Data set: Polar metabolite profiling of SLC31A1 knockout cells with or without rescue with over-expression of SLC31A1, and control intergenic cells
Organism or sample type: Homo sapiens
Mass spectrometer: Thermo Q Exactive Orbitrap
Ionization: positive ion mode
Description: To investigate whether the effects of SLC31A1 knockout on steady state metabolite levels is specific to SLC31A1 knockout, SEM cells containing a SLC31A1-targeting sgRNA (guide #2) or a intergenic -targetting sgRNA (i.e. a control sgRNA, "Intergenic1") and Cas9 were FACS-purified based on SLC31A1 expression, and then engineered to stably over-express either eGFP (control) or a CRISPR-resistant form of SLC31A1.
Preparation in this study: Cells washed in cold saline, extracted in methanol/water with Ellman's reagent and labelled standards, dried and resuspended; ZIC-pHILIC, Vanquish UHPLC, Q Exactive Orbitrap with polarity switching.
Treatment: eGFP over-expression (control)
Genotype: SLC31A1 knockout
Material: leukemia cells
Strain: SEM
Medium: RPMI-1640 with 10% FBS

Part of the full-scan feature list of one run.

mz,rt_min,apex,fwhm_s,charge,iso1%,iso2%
114.073,5.04,3.8e5,21,-,-,-
175.116,5.04,3.3e5,22,-,-,-
107.049,5.04,3.2e5,24,-,-,-
169.084,5.04,3.2e5,24,-,-,-
129.099,5.04,2.8e5,22,-,-,-
493.926,5.04,2.4e5,83,-,-,-
129.109,5.04,2.1e5,21,-,-,-
217.140,5.06,6.0e5,21,-,-,-
124.085,5.06,5.8e5,19,-,-,-
158.090,5.06,5.8e5,24,-,-,-
207.113,5.06,5.3e5,25,-,-,-
120.076,5.06,4.7e5,19,-,-,-
199.116,5.06,4.2e5,25,-,-,-
413.983,5.06,2.8e5,17,-,-,-
121.078,5.06,2.8e5,13,-,-,-
536.948,5.06,2.4e5,57,-,-,-
174.107,5.06,2.2e5,25,-,-,-
378.969,5.09,7.2e5,76,1,17,-
166.093,5.09,6.4e5,21,-,-,-
176.121,5.09,6.0e5,21,-,-,-
120.085,5.09,4.7e5,21,-,-,-
869.945,5.09,4.4e5,100,-,-,-
167.083,5.09,3.4e5,16,-,-,-
129.110,5.09,3.4e5,22,-,-,-
176.107,5.09,3.4e5,24,-,-,-
82.053,5.09,2.9e5,17,-,-,-
120.077,5.09,2.5e5,14,-,-,-
176.103,5.09,2.5e5,16,-,-,-
166.079,5.12,4.9e5,24,-,-,-
120.102,5.12,4.2e5,13,-,-,-
356.162,5.12,1.9e5,10,-,-,-
152.082,5.14,1.6e6,19,1,10,-
123.080,5.14,8.7e5,16,-,-,-
304.051,5.14,5.2e5,76,-,-,-
364.990,5.14,4.1e5,67,1,29,-
134.071,5.14,3.8e5,17,-,-,-
178.118,5.14,3.4e5,22,-,-,-
335.015,5.14,3.1e5,79,-,-,-
176.124,5.14,2.3e5,24,-,-,-
142.061,5.17,5.0e5,17,-,-,-
534.953,5.17,4.2e5,83,-,-,-
228.159,5.17,3.7e5,11,-,-,-
143.045,5.17,2.0e5,21,-,-,-
167.083,5.17,2.0e5,10,-,-,-
139.119,5.25,7.2e5,5,-,-,-
103.039,5.25,2.0e5,41,-,-,-
221.121,5.28,1.3e6,94,-,-,-
417.004,5.28,7.8e5,67,-,-,-
182.190,5.28,7.5e5,22,1,13,-
89.997,5.28,2.1e5,71,-,-,-
202.071,5.33,3.4e5,24,-,-,-
151.098,5.35,4.7e5,11,-,-,-
126.103,5.35,2.3e5,13,-,-,-
188.049,5.35,2.3e5,17,-,-,-
140.082,5.38,1.3e6,19,1,7,-
137.082,5.38,5.6e5,10,-,-,-
98.071,5.38,4.5e5,11,-,-,-
413.977,5.38,3.9e5,65,-,-,-
163.098,5.38,3.7e5,29,-,-,-
179.093,5.38,3.1e5,13,-,-,-
89.071,5.38,2.7e5,32,-,-,-
111.051,5.38,1.8e5,8,-,-,-
178.109,5.38,1.7e5,11,-,-,-
112.059,5.46,1.4e6,13,-,-,-
155.062,5.46,6.7e5,16,-,-,-
611.002,5.46,4.1e5,14,-,-,-
89.995,5.49,1.7e5,71,-,-,-
813.976,5.51,1.9e5,59,-,-,-
138.116,5.54,1.6e6,10,-,-,-
198.087,5.54,1.4e6,13,-,-,-
243.061,5.54,6.4e5,10,1,10,-
199.983,5.54,4.1e5,94,-,-,-
309.127,5.57,1.7e6,10,1,16,-
398.978,5.57,1.1e6,8,1,14,17
403.005,5.57,6.5e5,8,-,-,-
335.006,5.57,2.9e5,8,-,-,-
160.043,5.57,2.9e5,8,-,-,-
155.045,5.57,2.6e5,14,-,-,-
214.071,5.57,2.5e5,17,-,-,-
363.028,5.57,1.9e5,11,-,-,-
345.087,5.59,1.6e6,13,1,22,-
132.107,5.59,1.6e6,38,-,-,-
132.106,5.59,8.3e5,8,-,-,-
185.056,5.59,5.6e5,16,-,-,-
139.125,5.59,5.6e5,13,-,-,-
206.066,5.59,4.9e5,8,-,-,-
287.087,5.59,4.6e5,13,-,-,-
201.123,5.59,4.3e5,13,-,-,-
86.099,5.59,4.2e5,24,-,-,-
112.052,5.59,4.0e5,10,-,-,-
528.075,5.59,3.8e5,8,-,-,-
226.132,5.59,3.4e5,6,-,-,-
144.102,5.59,3.3e5,21,-,-,-
109.040,5.59,3.2e5,6,-,-,-
146.081,5.59,3.1e5,10,-,-,-
224.103,5.59,2.8e5,25,-,-,-
144.022,5.59,2.6e5,14,-,-,-
209.059,5.59,2.5e5,11,-,-,-
290.134,5.59,2.3e5,16,-,-,-
154.050,5.59,2.2e5,24,-,-,-
233.040,5.59,2.1e5,8,-,-,-
158.081,5.59,2.0e5,33,-,-,-
211.071,5.59,1.8e5,8,-,-,-
173.128,5.62,1.5e6,38,-,-,-
148.060,5.62,1.4e6,75,-,-,-
179.056,5.62,9.4e5,13,-,-,-
180.146,5.62,6.5e5,14,-,-,-
208.064,5.62,5.5e5,13,-,-,-
91.107,5.62,5.2e5,16,-,-,-
144.065,5.62,4.6e5,21,-,-,-
235.913,5.62,3.1e5,17,-,-,-
174.112,5.62,3.1e5,22,-,-,-
148.097,5.62,2.6e5,14,-,-,-
111.051,5.62,2.4e5,17,-,-,-
103.955,5.62,2.3e5,19,-,-,-
136.076,5.62,2.2e5,19,-,-,-
294.155,5.62,2.2e5,8,-,-,-
197.056,5.62,2.1e5,63,-,-,-
168.065,5.62,2.0e5,14,-,-,-
243.098,5.62,1.9e5,30,-,-,-
137.112,5.62,1.8e5,10,-,-,-
104.071,5.65,2.3e6,10,-,-,-
209.092,5.65,2.2e6,14,1,14,-
132.097,5.65,1.7e6,16,-,-,-
132.098,5.65,1.3e6,13,-,-,-
192.065,5.65,7.5e5,13,-,-,-
213.087,5.65,6.4e5,49,-,-,-
139.113,5.65,5.0e5,17,-,-,-
86.094,5.65,3.6e5,8,-,-,-
245.077,5.65,3.6e5,21,-,-,-
144.081,5.65,3.1e5,13,-,-,-
289.212,5.65,3.1e5,14,-,-,-
269.124,5.65,3.0e5,11,-,-,-
120.044,5.65,2.8e5,24,-,-,-
233.915,5.65,2.8e5,21,-,-,-
132.063,5.65,2.5e5,6,-,-,-
204.112,5.65,2.5e5,6,-,-,-
181.061,5.65,2.3e5,43,-,-,-
227.066,5.65,2.0e5,14,-,-,-
188.055,5.65,1.9e5,14,-,-,-
175.071,5.65,1.7e5,25,-,-,-
301.049,5.67,1.8e6,22,-,-,-
139.050,5.67,1.7e6,29,-,-,-
169.061,5.67,1.0e6,36,-,-,-
217.097,5.67,9.7e5,14,-,-,-
434.936,5.67,9.6e5,21,1,14,14
76.076,5.67,7.6e5,17,-,-,-
137.071,5.67,7.3e5,17,-,-,-
703.575,5.67,6.5e5,35,-,-,-
139.115,5.67,4.3e5,14,-,-,-
227.139,5.67,4.0e5,17,-,-,-
175.087,5.67,3.5e5,17,-,-,-
459.975,5.67,2.8e5,41,-,-,-
373.169,5.67,2.7e5,22,-,-,-
186.087,5.67,2.7e5,19,-,-,-
253.028,5.67,2.6e5,21,-,-,-
85.028,5.67,2.5e5,21,-,-,-
124.039,5.67,2.3e5,71,-,-,-
196.072,5.67,2.0e5,16,-,-,-
351.076,5.67,2.0e5,16,-,-,-
520.510,5.67,2.0e5,16,-,-,-
178.061,5.67,1.9e5,21,-,-,-
128.071,5.67,1.9e5,13,-,-,-
132.114,5.67,1.9e5,22,-,-,-
152.034,5.67,1.8e5,22,-,-,-
188.092,5.70,2.3e6,19,1,11,-
836.916,5.70,1.4e6,27,-,-,-
289.137,5.70,1.2e6,14,-,-,-
199.180,5.70,1.1e6,21,-,-,-
180.077,5.70,1.1e6,19,-,-,-
216.098,5.70,5.7e5,17,-,-,-
273.034,5.70,4.2e5,17,-,-,-
142.086,5.70,3.6e5,21,-,-,-
182.048,5.70,2.8e5,21,-,-,-
332.147,5.70,2.7e5,27,-,-,-
198.113,5.70,2.6e5,17,-,-,-
191.111,5.70,2.1e5,19,-,-,-
438.379,5.70,1.8e5,33,-,-,-
154.086,5.70,1.7e5,29,-,-,-
165.077,5.72,2.4e5,21,-,-,-
746.605,5.72,2.1e5,60,-,-,-
189.113,5.72,1.9e5,11,-,-,-
133.072,5.72,1.8e5,16,-,-,-
124.087,5.75,2.1e6,30,-,-,-
134.117,5.75,1.0e6,25,-,-,-
201.052,5.75,7.0e5,19,-,-,-
301.137,5.75,3.2e5,14,-,-,-
100.039,5.75,2.0e5,22,-,-,-
172.072,5.75,1.8e5,17,-,-,-
273.072,5.75,1.7e5,40,-,-,-
217.118,5.78,1.5e6,27,-,-,-
185.165,5.78,1.3e6,27,1,13,-
202.180,5.78,6.2e5,95,-,-,-
186.076,5.78,5.8e5,46,-,-,-
99.055,5.78,5.3e5,57,-,-,-
837.919,5.78,4.8e5,22,1,64,-
266.088,5.78,4.4e5,19,-,-,-
808.585,5.78,3.9e5,40,-,-,-
134.081,5.78,3.5e5,24,-,-,-
290.269,5.78,2.9e5,11,-,-,-
